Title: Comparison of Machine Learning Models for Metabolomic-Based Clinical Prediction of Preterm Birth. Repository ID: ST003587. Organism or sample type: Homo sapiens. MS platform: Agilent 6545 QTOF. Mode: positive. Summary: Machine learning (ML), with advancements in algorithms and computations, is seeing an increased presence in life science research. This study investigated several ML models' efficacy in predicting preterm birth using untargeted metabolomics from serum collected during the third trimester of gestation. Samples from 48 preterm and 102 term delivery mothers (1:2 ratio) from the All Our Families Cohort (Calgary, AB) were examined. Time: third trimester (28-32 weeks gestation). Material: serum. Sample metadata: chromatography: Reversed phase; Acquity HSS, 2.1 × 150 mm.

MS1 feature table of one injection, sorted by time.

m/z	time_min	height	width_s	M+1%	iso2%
561.395	11.51	1.8e3	6	-	-
530.869	11.51	1.2e3	13	-	-
315.228	11.51	1.0e3	10	-	-
853.583	11.51	6.2e2	10	-	-
325.213	11.52	1.4e3	5	-	-
303.230	11.52	7.2e2	5	-	-
435.808	11.52	5.9e2	11	-	-
348.288	11.53	9.5e2	5	-	-
512.414	11.53	7.2e2	6	-	-
626.430	11.53	5.6e2	13	-	-
517.369	11.55	1.5e3	6	28	-
438.286	11.55	1.5e3	12	51	-
233.189	11.55	7.1e2	3	-	-
473.343	11.57	1.4e3	6	-	-
625.928	11.57	7.5e2	14	-	-
513.505	11.60	6.1e2	7	-	-
385.290	11.60	6.0e2	7	-	-
429.317	11.61	1.1e3	7	-	-
512.502	11.62	1.7e3	6	-	-
606.393	11.62	1.6e3	14	27	-
325.199	11.62	9.2e2	3	-	-
508.855	11.63	1.0e3	12	62	-
606.895	11.64	1.0e3	12	42	-
331.222	11.65	9.4e2	4	-	-
511.333	11.66	2.1e3	13	50	-
603.915	11.66	8.9e2	13	-	-
228.232	11.67	6.5e2	3	-	-
311.218	11.69	8.3e2	4	-	-
416.273	11.72	6.4e2	10	52	-
493.275	11.73	1.5e3	3	27	-
429.317	11.75	6.9e2	4	-	-
584.882	11.76	8.7e2	13	-	-
315.228	11.77	3.9e3	4	19	-
297.239	11.77	2.0e3	4	21	-
486.842	11.77	6.9e2	13	93	-
341.265	11.77	1.1e3	4	-	-
338.304	11.77	7.4e2	4	-	-
679.440	11.77	5.9e2	13	-	-
581.902	11.78	7.3e2	12	-	-
111.116	11.78	1.8e3	3	-	-
385.290	11.78	7.5e2	4	-	-
584.380	11.79	1.4e3	14	29	-
489.822	11.79	6.2e2	14	-	-
199.169	11.80	2.6e3	4	11	-
332.278	11.80	1.8e3	6	20	-
328.150	11.81	6.1e2	3	-	-
489.320	11.81	1.3e3	13	-	-
313.233	11.83	1.2e3	4	-	-
303.230	11.83	6.1e2	4	-	-
465.354	11.83	5.6e2	4	-	-
359.150	11.84	7.4e2	4	-	-
336.309	11.85	1.1e3	4	-	-
146.980	11.85	3.6e3	90	-	-
657.929	11.86	5.9e2	13	-	-
562.367	11.91	1.2e3	12	60	-
657.428	11.91	6.8e2	13	-	-
559.889	11.92	6.5e2	13	63	-
335.150	11.93	1.6e3	3	18	33
496.361	11.94	1.1e3	3	-	-
466.533	11.94	1.7e3	7	-	-
473.285	11.95	1.8e3	4	21	-
467.307	11.97	7.3e2	9	55	-
105.953	11.99	8.7e2	80	-	-
663.462	11.99	7.3e2	8	38	-
311.254	11.99	1.7e3	8	24	-
355.280	12.00	1.0e3	10	-	-
635.414	12.00	5.6e2	15	77	-
378.356	12.01	6.8e2	7	-	-
540.533	12.02	2.9e3	6	30	-
444.330	12.02	5.7e2	4	-	-
614.482	12.03	7.9e2	7	-	-
619.437	12.03	1.3e3	7	-	-
509.380	12.04	1.3e3	3	30	-
512.428	12.04	5.7e2	5	-	-
489.353	12.04	1.6e3	4	29	-
432.330	12.04	8.5e2	3	-	-
140.067	12.04	8.0e2	7	-	-
533.379	12.04	7.8e2	4	-	-
326.161	12.04	7.5e2	5	-	-
531.365	12.04	7.2e2	2	-	-
527.254	12.04	6.4e2	2	-	-
226.951	12.05	1.0e3	4	-	-
415.304	12.05	7.3e2	3	-	-
461.321	12.05	6.3e2	3	-	-
487.338	12.06	7.7e2	3	-	-
491.368	12.06	6.1e2	3	-	-
90.977	12.06	5.7e2	4	-	-
329.244	12.06	1.2e3	4	22	-
537.338	12.06	9.6e2	3	-	-
575.410	12.07	1.6e3	7	32	-
485.110	12.07	2.6e3	3	34	26
507.291	12.07	2.5e3	4	21	-
508.186	12.07	1.3e3	3	42	30
795.484	12.07	6.3e2	3	-	-
560.410	12.07	5.5e2	6	-	-
352.319	12.08	8.5e2	5	-	-
526.429	12.09	8.7e2	7	-	-
531.382	12.09	1.8e3	6	30	-
530.367	12.10	1.6e3	4	-	-
540.354	12.10	8.5e2	12	-	-
570.455	12.10	8.7e2	8	-	-
537.876	12.10	5.5e2	13	-	-
510.433	12.12	5.9e2	6	-	-
487.358	12.12	1.3e3	8	-	-
118.122	12.13	8.8e2	123	-	-
103.955	12.14	2.0e3	84	-	-
443.332	12.16	1.4e3	8	-	-
378.356	12.16	6.5e2	9	-	-
124.087	12.17	1.1e3	53	-	-
613.401	12.18	7.2e2	9	51	-
518.342	12.19	7.7e2	10	-	-
441.198	12.20	8.2e2	4	-	-
399.306	12.20	7.7e2	7	-	-
373.210	12.22	3.2e3	4	22	-
333.274	12.22	5.6e2	5	-	-
356.351	12.22	5.8e2	6	-	-
453.153	12.23	5.7e2	6	-	-
509.379	12.23	8.1e2	4	-	-
433.254	12.24	7.0e2	4	-	-
311.149	12.25	1.0e3	5	-	-
354.172	12.26	9.4e2	5	-	-
352.177	12.27	2.3e3	5	-	-
100.956	12.29	9.3e2	16	-	-
357.238	12.30	7.8e2	5	-	-
520.580	12.30	8.5e2	11	42	-
490.351	12.32	3.3e3	4	27	-
114.956	12.33	7.2e2	7	-	-
123.091	12.33	1.2e3	124	-	-
832.575	12.34	1.1e3	2	49	-
809.500	12.35	2.8e3	3	37	-
111.020	12.35	5.7e2	146	-	-
467.275	12.35	5.6e2	5	-	-
417.197	12.36	9.1e2	4	-	-
451.301	12.36	8.0e2	2	-	-
305.246	12.37	3.7e3	4	21	-
349.210	12.37	1.7e3	3	31	-
487.337	12.37	6.7e2	4	-	-
140.067	12.38	1.2e3	3	-	-
365.160	12.38	7.2e2	5	-	-
557.378	12.38	5.9e2	4	-	-
535.395	12.38	1.3e3	5	-	-
429.153	12.38	9.9e2	6	-	-
508.579	12.38	7.1e2	8	-	-
380.314	12.42	8.8e2	4	-	-
737.442	12.42	5.5e2	4	-	-
126.967	12.43	6.2e2	6	-	-
357.238	12.43	1.6e3	4	-	-
521.307	12.43	6.8e2	5	-	-
576.329	12.43	5.9e2	5	-	-
544.382	12.44	1.2e3	3	34	-
142.991	12.44	6.1e2	4	-	-
98.961	12.44	2.4e3	15	-	-
381.202	12.44	6.5e2	5	-	-
143.959	12.45	2.4e3	6	-	-
186.980	12.45	1.9e3	6	-	-
139.988	12.45	8.5e2	6	-	-
140.995	12.45	8.2e2	6	-	-
85.941	12.45	6.7e2	5	-	-
99.968	12.45	1.4e3	6	-	-
637.303	12.45	5.6e2	3	-	-
568.564	12.46	8.0e2	10	-	-
548.393	12.47	9.8e2	3	-	-
727.273	12.48	2.6e3	3	29	-
451.301	12.48	9.9e2	3	-	-
341.159	12.48	8.4e2	7	-	-
435.270	12.48	6.5e2	5	-	-
559.394	12.49	2.2e3	3	28	-
525.317	12.49	1.6e3	3	29	-
437.192	12.49	1.2e3	7	-	-
340.164	12.49	1.1e3	7	-	-
507.363	12.49	8.4e2	5	34	-
529.346	12.49	6.1e2	3	-	-
405.153	12.49	1.2e3	7	-	-
343.221	12.49	9.0e2	3	-	-
491.368	12.49	8.3e2	3	-	-
325.210	12.49	6.7e2	5	-	-
507.302	12.49	5.5e2	3	-	-
463.338	12.50	3.8e3	4	29	-
557.377	12.50	3.2e3	3	31	-
489.353	12.50	2.9e3	4	25	-
513.352	12.50	2.0e3	3	33	-
485.320	12.50	1.9e3	3	25	-
461.322	12.50	1.1e3	4	-	-
707.375	12.50	8.2e2	4	53	52
533.379	12.50	7.0e2	4	-	-
353.265	12.50	6.9e2	4	-	-
517.384	12.50	6.5e2	4	-	-
539.367	12.50	5.7e2	5	-	-
338.169	12.50	2.4e3	7	-	-
140.068	12.50	1.6e3	6	-	-
303.153	12.50	1.5e3	5	-	-
511.335	12.50	1.3e3	4	31	-
281.247	12.50	1.2e3	4	-	-
90.976	12.50	1.1e3	4	-	-
515.368	12.50	9.6e2	4	-	-
393.197	12.50	7.3e2	3	-	-
579.359	12.50	7.0e2	3	-	-
633.467	12.50	6.5e2	3	-	-
475.337	12.50	6.4e2	3	-	-
561.410	12.51	1.9e3	4	27	-
509.319	12.51	8.8e2	4	-	-
425.134	12.51	5.8e2	2	-	-
531.361	12.51	2.5e3	3	24	-
553.343	12.51	8.2e2	3	-	-
487.338	12.52	2.1e3	6	28	-
635.483	12.52	8.3e2	3	-	-
640.343	12.52	7.7e2	3	41	-
532.455	12.52	6.7e2	4	-	-
486.413	12.55	5.4e2	8	-	-
512.428	12.56	6.5e2	10	-	-
381.203	12.56	1.0e3	4	-	-
510.413	12.56	8.5e2	3	30	-
477.353	12.58	1.0e3	3	-	-
100.956	12.60	8.8e2	12	-	-
99.968	12.60	1.2e3	12	-	-
145.954	12.61	1.1e3	14	-	-
186.980	12.61	1.9e3	21	-	-
139.987	12.61	8.1e2	11	-	-
548.611	12.62	7.0e2	12	43	-
558.471	12.62	5.5e2	3	-	-
535.395	12.63	1.8e3	4	32	-
470.346	12.64	6.4e2	4	-	-
447.270	12.65	8.3e2	4	-	-
143.959	12.66	2.4e3	18	-	-
115.964	12.66	5.9e2	13	-	-
243.883	12.67	1.0e3	10	-	-
284.910	12.67	7.8e2	8	-	-
491.308	12.69	6.0e2	10	-	-
533.379	12.71	5.6e2	5	-	-
536.610	12.73	6.2e2	14	-	-
487.336	12.73	7.1e2	3	-	-
363.181	12.74	4.1e3	3	18	30
561.410	12.74	1.4e3	5	-	-
584.485	12.74	5.7e2	5	-	-
502.351	12.75	6.3e2	3	-	-
574.408	12.76	6.5e2	3	-	-
558.398	12.78	2.7e3	3	34	-
535.322	12.78	1.7e3	3	29	-
408.307	12.80	6.8e2	4	-	-
431.383	12.81	6.8e2	4	-	-
502.387	12.86	1.6e3	3	34	-
469.387	12.90	3.1e3	4	26	-
521.418	12.92	1.3e3	6	33	-
584.486	12.94	2.2e3	5	34	-
582.205	12.94	1.6e3	2	43	34
559.129	12.95	8.2e2	2	-	-
408.307	12.95	6.2e2	4	-	-
605.374	12.96	1.5e3	3	37	-
559.393	12.97	2.6e3	3	29	-
541.384	12.97	1.8e3	5	40	-
535.333	12.97	1.2e3	7	32	-
613.441	12.97	7.5e2	6	42	-
581.375	12.97	6.8e2	4	-	-
519.400	12.97	5.5e2	5	-	-
493.325	12.97	1.7e3	6	-	-
511.335	12.97	1.4e3	5	26	-
437.191	12.97	1.3e3	8	-	-
535.395	12.97	8.0e2	6	-	-
557.378	12.97	6.2e2	6	-	-
140.068	12.98	1.3e3	8	-	-
543.398	12.98	1.1e3	6	34	-
633.467	12.98	7.3e2	6	-	-
635.483	12.98	5.9e2	5	-	-
226.951	12.98	3.7e3	7	-	-
90.976	12.98	2.3e3	5	-	-
537.350	12.98	1.4e3	5	-	-
401.135	12.98	9.4e2	4	-	-
675.376	12.99	8.6e2	3	-	-
301.210	12.99	7.0e2	3	-	-
489.353	12.99	3.0e3	5	29	-
565.381	12.99	5.6e2	5	-	-
515.368	13.00	3.7e3	4	27	-
158.964	13.00	2.1e3	6	-	-
449.140	13.00	8.5e2	5	-	-
659.374	13.00	5.6e2	5	-	-
107.967	13.01	1.2e3	16	-	-
491.308	13.01	6.2e2	5	-	-
469.325	13.01	5.9e2	6	-	-
539.367	13.02	1.1e3	6	36	-
517.383	13.02	1.0e3	6	37	-
294.937	13.02	5.8e2	32	-	-
243.941	13.02	1.1e3	54	-	-
591.385	13.03	6.7e2	6	-	-
396.222	13.03	6.6e2	9	-	-
461.285	13.04	1.6e3	3	25	-
483.266	13.04	5.8e2	3	-	-
395.219	13.05	3.6e3	9	-	-
406.328	13.05	3.3e3	8	20	-
397.215	13.06	1.4e3	9	28	-
514.445	13.07	2.6e3	8	34	-
469.387	13.07	7.2e2	5	-	-
429.404	13.08	5.7e2	4	-	-
489.353	13.13	1.0e3	4	-	-
639.454	13.13	8.1e2	3	46	-
493.324	13.13	6.4e2	4	-	-
615.457	13.13	1.9e3	4	36	-
617.473	13.13	1.5e3	4	43	-
535.333	13.13	1.2e3	4	32	-
637.438	13.13	7.3e2	4	36	-
539.366	13.13	5.4e2	4	-	-
535.395	13.14	3.5e3	3	26	-
607.390	13.14	3.0e3	3	29	-
557.377	13.14	1.6e3	3	27	-
589.442	13.14	1.4e3	3	43	-
339.181	13.14	1.2e3	9	24	-
90.976	13.14	1.1e3	4	-	-
517.384	13.14	8.5e2	10	-	-
381.211	13.14	7.6e2	8	-	-
541.384	13.14	6.7e2	4	-	-
611.424	13.14	6.3e2	3	-	-
407.169	13.14	6.3e2	8	-	-
463.374	13.14	1.3e3	3	32	-
675.377	13.14	5.6e2	3	-	-
558.471	13.15	1.0e3	4	-	-
586.502	13.15	2.2e3	5	34	-
341.177	13.17	5.7e2	8	-	-
380.208	13.17	3.7e3	8	-	-
382.203	13.18	1.3e3	9	28	-
578.403	13.21	8.8e2	3	34	-
540.460	13.24	5.7e2	6	-	-
460.267	13.25	1.3e3	30	-	-
563.426	13.41	1.4e3	6	-	-
409.234	13.49	1.6e3	4	28	38
412.319	13.70	5.6e2	230	-	-
483.306	13.71	1.2e3	4	31	-
146.980	13.74	3.6e3	95	-	-
365.134	13.86	1.1e3	72	-	-
286.905	13.94	6.6e2	33	-	-
284.910	13.94	1.7e3	34	-	-
245.879	13.97	9.1e2	33	-	-
69.994	13.99	5.5e2	33	-	-
243.884	14.00	2.3e3	33	-	-
124.087	14.04	8.9e2	57	-	-
640.549	14.09	3.2e3	4	39	10
639.455	14.10	1.1e3	4	32	-
341.197	14.10	8.3e2	6	-	-
541.382	14.10	9.5e2	3	27	-
450.211	14.11	6.8e2	5	-	-
382.223	14.12	1.2e3	5	-	-
494.564	14.12	8.5e2	73	-	-
388.210	14.14	6.0e2	76	-	-
105.953	14.18	8.8e2	92	-	-
441.403	14.23	8.2e2	6	-	-
396.345	14.23	6.5e2	5	-	-
103.955	14.32	2.1e3	94	-	-
413.264	14.41	5.9e2	5	-	-
393.296	14.50	9.2e2	5	-	-
629.232	14.57	1.2e3	5	39	-
285.120	14.58	6.0e2	5	-	-
283.106	14.58	1.2e3	5	-	-
581.238	14.58	1.1e3	5	31	-
607.250	14.58	1.0e3	6	36	-
299.138	14.59	3.1e3	6	15	-
284.114	14.59	1.8e3	5	-	-
583.252	14.59	7.9e2	4	-	-
641.188	14.60	1.6e3	7	37	44
244.884	14.69	7.8e2	14	-	-
338.341	14.71	3.0e3	7	22	-
185.988	14.72	1.3e3	15	-	-
117.959	14.72	1.1e3	12	-	-
57.934	14.72	8.3e2	11	-	-
92.006	14.73	9.2e2	10	-	-
113.947	14.73	8.1e2	13	-	-
86.941	14.73	6.2e2	11	-	-
142.991	14.74	1.8e3	13	-	-
91.008	14.74	1.8e3	8	-	-
71.990	14.74	6.8e2	9	-	-
205.969	14.74	5.9e2	9	-	-
160.949	14.75	2.5e3	11	-	-
116.952	14.75	1.6e3	13	-	-
111.020	14.75	1.2e3	10	-	-
252.972	14.75	6.9e2	25	-	-
85.941	14.76	2.8e3	13	-	-
128.963	14.76	1.3e3	14	-	-
92.503	14.76	1.1e3	9	-	-
138.980	14.76	1.0e3	8	-	-
75.945	14.76	5.8e2	12	-	-
114.956	14.76	4.1e3	14	-	-
284.910	14.76	4.0e3	12	19	40
70.991	14.76	3.7e3	7	-	-
115.964	14.76	3.0e3	11	-	-
245.879	14.76	2.2e3	12	-	-
124.964	14.76	1.9e3	8	-	-
141.983	14.76	1.8e3	13	-	-
78.999	14.76	8.5e2	8	-	-
116.971	14.76	5.7e2	19	-	-
101.964	14.77	2.1e3	15	-	-
87.936	14.77	1.2e3	11	-	-
125.972	14.77	7.9e2	9	-	-
84.945	14.77	1.4e3	14	-	-
102.954	14.77	6.0e2	13	-	-
126.967	14.78	2.9e3	13	-	-
162.944	14.78	1.0e3	12	-	-
112.018	14.78	6.8e2	8	-	-
147.952	14.78	6.7e2	15	-	-
263.236	14.83	8.0e2	9	-	-
299.257	14.84	1.5e3	8	25	-
614.533	14.84	1.4e3	11	-	-
317.267	14.85	2.2e3	9	27	-
642.564	14.85	7.4e2	11	-	-
437.265	14.85	6.1e2	5	-	-
253.252	14.86	5.5e2	7	-	-
597.506	14.92	9.1e2	9	-	-
656.425	14.94	5.5e2	13	-	-
651.422	14.97	5.9e2	8	41	-
924.013	16.63	2.9e3	149	-	-
